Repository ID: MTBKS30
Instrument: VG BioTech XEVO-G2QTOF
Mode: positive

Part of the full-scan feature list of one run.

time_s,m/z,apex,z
5,182.985,5.5e2,-
6,186.959,7.3e2,-
11,130.970,7.7e2,-
12,182.986,5.7e2,-
14,128.950,7.3e2,-
21,186.955,7.9e2,1
27,186.956,9.2e2,-
31,113.964,5.4e2,-
37,135.945,7.9e2,-
38,128.950,7.3e2,-
43,412.920,5.3e2,-
43,134.993,7.1e2,-
43,412.930,5.7e2,-
44,296.944,1.0e3,-
44,527.906,6.6e2,-
44,413.874,6.4e2,-
44,451.899,5.6e2,-
44,452.897,8.6e2,-
44,316.951,5.5e2,-
45,470.913,5.8e2,-
45,314.952,8.9e2,-
45,527.917,5.4e2,-
45,526.905,1.4e3,-
45,146.164,1.2e3,-
45,94.045,1.1e3,-
45,753.863,6.9e2,-
45,158.012,6.5e2,-
45,243.005,6.4e2,-
45,496.910,1.5e3,-
45,583.885,8.8e2,2
45,614.881,6.9e2,1
45,499.912,5.8e2,-
45,355.934,6.6e2,-
45,74.031,6.2e2,-
45,698.870,6.1e2,-
45,644.885,9.8e2,1
45,470.910,9.1e2,-
45,113.009,6.8e2,-
45,869.860,5.9e2,2
45,450.909,1.4e3,-
45,497.911,1.2e3,-
45,586.901,6.0e2,-
46,314.956,9.1e2,-
46,755.867,8.7e2,-
46,610.906,6.3e2,-
46,286.958,1.6e3,-
46,219.984,1.3e3,-
46,413.922,8.7e2,-
46,272.942,6.0e2,-
46,811.855,5.9e2,-
46,82.537,1.4e3,-
46,611.892,1.4e3,-
46,585.888,8.9e2,-
46,287.960,7.3e2,-
46,133.999,1.7e3,-
46,146.165,1.3e3,-
46,243.001,1.1e3,-
46,66.018,1.0e3,-
46,613.881,1.0e3,-
46,82.014,1.5e3,-
46,525.904,1.4e3,-
46,610.894,1.4e3,-
46,643.898,1.3e3,-
46,869.848,9.9e2,1
46,228.967,8.9e2,-
46,107.001,8.2e2,-
46,468.914,8.0e2,-
46,812.348,5.5e2,2
46,220.981,1.5e3,-
46,314.953,1.1e3,-
46,297.944,8.9e2,-
46,288.954,8.1e2,-
46,726.872,6.8e2,1
46,756.857,6.5e2,-
46,612.890,1.9e3,-
46,387.927,5.5e2,-
46,411.924,1.9e3,-
46,286.962,1.4e3,-
46,185.961,1.4e3,-
46,451.905,1.1e3,-
46,868.850,8.9e2,-
46,755.853,7.6e2,-
46,240.952,6.9e2,-
46,470.919,6.5e2,-
46,469.917,6.3e2,-
46,115.988,1.6e3,-
46,498.907,1.5e3,-
46,496.907,1.5e3,-
46,134.996,1.5e3,-
46,582.896,1.4e3,-
46,88.990,1.3e3,-
46,87.994,1.3e3,-
46,356.933,8.8e2,-
47,610.885,1.3e3,-
47,66.019,1.0e3,-
47,414.919,5.8e2,-
47,753.878,5.4e2,-
47,354.934,1.4e3,-
47,243.998,1.1e3,-
47,314.957,9.6e2,1
47,288.957,7.9e2,1
47,586.888,7.3e2,-
47,186.956,6.8e2,-
47,106.004,6.0e2,-
47,386.925,1.7e3,-
47,584.894,1.6e3,-
47,116.985,1.4e3,-
47,452.902,1.3e3,-
47,265.016,1.2e3,-
47,840.855,8.9e2,1
47,754.858,8.5e2,-
47,898.841,6.1e2,-
47,897.839,5.8e2,-
47,74.033,5.7e2,-
47,497.908,1.1e3,-
47,527.907,9.8e2,-
47,453.902,8.0e2,-
47,157.015,7.0e2,-
47,696.873,6.2e2,-
47,725.869,6.1e2,2
47,583.896,1.5e3,-
47,219.984,1.2e3,-
47,451.901,1.1e3,-
47,868.840,8.8e2,2
47,613.900,5.8e2,-
47,728.871,5.5e2,-
47,296.943,1.6e3,-
47,450.902,1.4e3,-
47,613.891,1.1e3,-
47,271.946,9.2e2,-
47,356.927,6.7e2,-
47,538.888,5.9e2,1
47,286.958,1.5e3,-
47,228.969,7.6e2,-
47,614.887,8.2e2,1
47,298.939,7.7e2,-
47,452.909,9.3e2,-
47,468.917,9.0e2,-
48,234.181,1.1e3,-
48,434.844,1.4e3,-
48,406.851,5.7e2,-
48,436.879,5.4e2,-
48,436.854,1.3e3,1
48,323.863,1.0e3,-
48,435.849,6.8e2,-
48,522.825,5.9e2,-
48,324.862,1.4e3,-
48,604.785,5.6e2,-
49,658.711,8.7e2,-
49,574.756,7.3e2,-
49,770.695,5.5e2,-
49,572.754,1.7e3,-
49,492.786,6.0e2,-
49,656.716,1.4e3,1
49,994.557,6.5e2,1
49,740.681,1.0e3,-
49,880.592,5.6e2,-
49,992.554,5.5e2,1
49,626.694,1.5e3,-
49,294.844,1.1e3,-
49,962.542,7.1e2,1
49,712.648,6.7e2,-
49,374.811,1.8e3,-
49,462.766,7.7e2,-
49,966.523,6.4e2,1
50,548.689,1.4e3,-
50,628.693,9.4e2,-
50,800.578,7.9e2,-
50,802.570,6.6e2,-
50,376.809,6.0e2,-
50,884.532,6.0e2,-
50,880.579,5.9e2,-
50,1052.466,5.9e2,-
50,294.846,1.4e3,-
50,794.619,7.0e2,-
50,886.546,6.0e2,-
50,382.764,1.4e3,-
50,716.622,1.1e3,-
50,466.726,7.8e2,-
50,716.607,1.0e3,-
50,550.687,6.3e2,-
50,634.642,5.4e2,-
50,210.879,5.5e2,-
50,534.702,1.8e3,-
50,450.740,1.5e3,-
50,876.505,5.8e2,-
50,448.742,1.8e3,-
50,536.700,8.4e2,-
50,372.734,6.8e2,-
50,454.699,5.7e2,-
50,524.671,1.2e3,-
50,284.813,5.4e2,-
51,196.858,1.0e3,-
51,522.676,9.7e2,-
51,370.737,1.4e3,-
51,270.790,9.1e2,-
51,514.635,5.7e2,-
51,181.962,1.3e3,-
51,222.990,8.7e2,-
51,195.977,6.7e2,-
